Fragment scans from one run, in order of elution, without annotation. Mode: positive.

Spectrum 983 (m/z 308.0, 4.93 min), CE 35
mz,intensity
106.0,1
162.0,3
172.8,2
174.9,2
178.9,13
201.8,13
207.9,3
209.0,6
218.5,1
233.0,2
243.9,52
245.0,7
246.1,1
250.1,1
262.3,2
263.1,3
264.1,1
265.9,38
266.7,1
272.1,1
279.9,84
281.0,3
290.0,12
290.9,7
307.9,100

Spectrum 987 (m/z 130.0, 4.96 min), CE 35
mz,intensity
73.9,1
83.8,28
111.9,2
113.0,1
129.8,100

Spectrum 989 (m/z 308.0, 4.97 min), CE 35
mz,intensity
105.9,1
115.1,1
174.8,2
178.9,14
179.9,4
202.0,15
208.0,3
209.0,4
216.0,1
233.0,2
243.9,44
245.0,6
248.1,1
261.8,1
262.7,1
263.3,1
264.0,2
265.9,38
272.2,3
273.1,2
279.9,100
280.9,2
290.0,10
291.0,4
298.8,2
307.9,95

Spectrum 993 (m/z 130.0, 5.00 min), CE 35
mz,intensity
83.8,25
102.0,1
109.8,2
111.9,2
112.9,1
121.3,2
129.8,100

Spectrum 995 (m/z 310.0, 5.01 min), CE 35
mz,intensity
113.9,6
174.8,1
176.9,2
201.9,4
203.9,10
208.0,2
209.0,4
210.0,1
210.9,2
224.8,2
239.9,2
243.9,13
245.1,5
246.0,27
247.0,4
249.7,2
251.9,2
264.2,2
265.2,1
267.8,36
268.8,2
281.9,93
283.0,1
291.3,2
292.1,9
293.1,3
309.9,100

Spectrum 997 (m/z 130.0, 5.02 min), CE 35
mz,intensity
83.9,28
102.0,1
111.9,1
129.8,100

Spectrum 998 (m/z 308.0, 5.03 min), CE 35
mz,intensity
161.8,3
174.9,3
178.9,16
180.1,1
201.9,14
208.0,3
208.9,6
216.0,1
220.0,1
222.8,1
244.0,57
244.9,9
248.0,1
262.1,1
263.1,2
265.9,33
267.0,2
272.1,3
272.8,3
280.0,85
281.0,2
289.9,9
291.0,4
307.9,100

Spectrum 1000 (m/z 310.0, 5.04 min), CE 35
mz,intensity
113.9,7
175.0,1
177.0,1
180.0,2
201.9,4
203.9,9
207.9,2
209.0,4
210.1,2
211.1,1
224.8,1
235.1,1
243.9,17
245.3,7
246.0,26
247.0,5
264.0,3
265.2,1
267.9,40
268.9,3
281.9,100
283.0,1
292.0,9
293.1,2
309.9,99

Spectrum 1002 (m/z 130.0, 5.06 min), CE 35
mz,intensity
83.8,28
102.0,1
111.9,1
113.0,1
129.8,100

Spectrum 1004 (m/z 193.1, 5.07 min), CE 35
mz,intensity
71.9,1
151.0,1
175.9,100
193.0,16

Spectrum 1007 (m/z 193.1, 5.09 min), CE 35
mz,intensity
71.9,1
175.9,100
192.9,15

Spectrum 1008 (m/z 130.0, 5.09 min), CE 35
mz,intensity
83.8,27
102.0,1
111.8,1
129.9,100

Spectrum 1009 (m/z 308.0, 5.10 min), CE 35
mz,intensity
105.8,2
161.8,1
174.8,3
178.4,2
179.1,11
201.9,15
208.0,4
208.9,3
219.8,1
223.0,1
233.0,3
237.9,1
243.9,43
245.0,7
248.0,1
261.8,2
262.9,2
264.0,1
265.8,46
267.0,2
272.9,2
279.9,94
281.1,3
284.7,2
290.0,11
291.0,6
307.9,100

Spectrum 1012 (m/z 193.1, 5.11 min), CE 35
mz,intensity
71.9,1
175.9,100
193.0,14

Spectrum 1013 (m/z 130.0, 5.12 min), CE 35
mz,intensity
83.8,25
102.0,1
109.9,1
111.9,1
129.8,100

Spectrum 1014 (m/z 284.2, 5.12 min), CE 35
mz,intensity
141.9,3
248.2,3
266.1,100
283.9,5

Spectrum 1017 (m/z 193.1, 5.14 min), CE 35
mz,intensity
71.9,2
176.0,100
193.0,15

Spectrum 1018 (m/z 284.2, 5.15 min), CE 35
mz,intensity
142.0,3
248.2,3
266.0,100
284.0,4

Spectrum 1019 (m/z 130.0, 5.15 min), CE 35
mz,intensity
83.8,27
102.0,1
111.8,1
112.9,1
129.9,100

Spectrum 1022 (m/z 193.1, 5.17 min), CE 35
mz,intensity
71.9,2
176.0,100
193.0,14

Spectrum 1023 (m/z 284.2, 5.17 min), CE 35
mz,intensity
141.9,3
248.1,2
266.1,100
284.0,4

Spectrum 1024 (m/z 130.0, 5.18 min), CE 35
mz,intensity
83.8,26
101.9,1
109.8,1
111.8,1
129.8,100

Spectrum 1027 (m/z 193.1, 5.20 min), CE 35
mz,intensity
71.9,1
175.9,100
192.9,14

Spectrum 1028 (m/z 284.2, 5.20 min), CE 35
mz,intensity
142.1,3
248.1,2
266.1,100
284.0,4

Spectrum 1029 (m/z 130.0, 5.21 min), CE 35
mz,intensity
83.8,26
101.9,1
110.0,1
111.9,1
113.0,1
129.8,100

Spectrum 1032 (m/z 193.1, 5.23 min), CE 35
mz,intensity
71.9,2
176.0,100
193.0,14

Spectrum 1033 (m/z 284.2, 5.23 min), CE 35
mz,intensity
142.0,3
248.1,3
266.1,100
284.0,4

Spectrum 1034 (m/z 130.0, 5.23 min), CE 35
mz,intensity
83.8,26
101.9,1
111.9,1
129.8,100

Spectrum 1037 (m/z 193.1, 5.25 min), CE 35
mz,intensity
71.9,2
175.9,100
193.0,14

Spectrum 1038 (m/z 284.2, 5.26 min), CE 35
mz,intensity
123.8,1
142.0,4
248.1,3
266.1,100
284.0,3

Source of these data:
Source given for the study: Solanum lycopersicum
Mass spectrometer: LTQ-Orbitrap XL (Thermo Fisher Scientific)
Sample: organism: Solanum lycopersicum; isolate: KTP001; tissue: fruit; dev stage: stage 2 fruit
Data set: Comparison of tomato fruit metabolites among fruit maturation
